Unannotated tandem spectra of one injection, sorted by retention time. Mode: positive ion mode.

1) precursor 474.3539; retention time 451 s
161.129 161
233.993 121
244.116 139
303.231 419
341.180 999
342.179 225
349.233 182
392.306 170
456.351 202
474.356 829

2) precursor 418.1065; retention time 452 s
278.246 110
309.126 93
347.197 144
357.161 139
378.939 89
382.129 999
383.138 140
384.127 416
385.127 269
416.353 156

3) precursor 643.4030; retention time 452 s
262.174 99
283.175 75
325.202 104
341.178 999
342.181 360
342.713 93
345.176 90
347.201 171
374.161 75
392.314 96

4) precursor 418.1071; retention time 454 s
122.066 81
161.044 78
272.917 72
323.185 78
381.997 75
382.131 999
383.129 189
384.128 574
385.121 97
415.845 71

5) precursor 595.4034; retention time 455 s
133.106 70
170.831 76
243.128 61
277.142 69
317.178 999
318.183 263
319.186 122
335.187 262
466.158 67
567.465 67

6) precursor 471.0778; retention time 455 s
147.121 86
172.093 74
203.068 999
204.069 83
215.115 83
272.017 86
292.996 134
326.226 70
389.215 70
468.315 96

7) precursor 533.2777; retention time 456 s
137.022 70
178.073 85
266.842 80
271.007 70
433.156 111
447.175 79
488.259 83
530.277 76
531.413 108
533.278 999

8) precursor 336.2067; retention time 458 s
99.081 15
105.066 19
129.132 16
157.845 17
251.217 20
290.737 15
297.238 17
306.247 19
334.241 15
336.207 999

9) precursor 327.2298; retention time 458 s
105.081 43
145.103 45
158.105 43
199.116 43
236.900 58
285.861 48
307.150 42
325.158 47
325.213 334
327.230 999

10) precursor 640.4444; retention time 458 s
323.195 112
324.196 66
325.212 64
326.216 53
327.229 544
328.235 117
331.220 109
336.206 999
337.211 232
338.206 306

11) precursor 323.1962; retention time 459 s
111.105 66
135.084 69
179.972 58
189.172 67
217.175 83
259.132 83
259.260 55
267.171 57
303.224 66
323.194 999

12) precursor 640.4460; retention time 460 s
323.198 269
324.202 127
325.213 226
327.230 326
328.232 114
331.215 148
336.206 999
337.205 220
338.205 374
339.207 132

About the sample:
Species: Cyanobacteria
Instrument: maXis
Study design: A collection of cyanobacterial samples (plate 31) analysed by LC-MS/MS on a maXis instrument for GNPS molecular networking. Runs are fractions or extracts of different cyanobacterial strains, with no designed comparison between conditions.
This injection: method: maXis instrument
Title: Cyanobacterial collection Plate31
MassIVE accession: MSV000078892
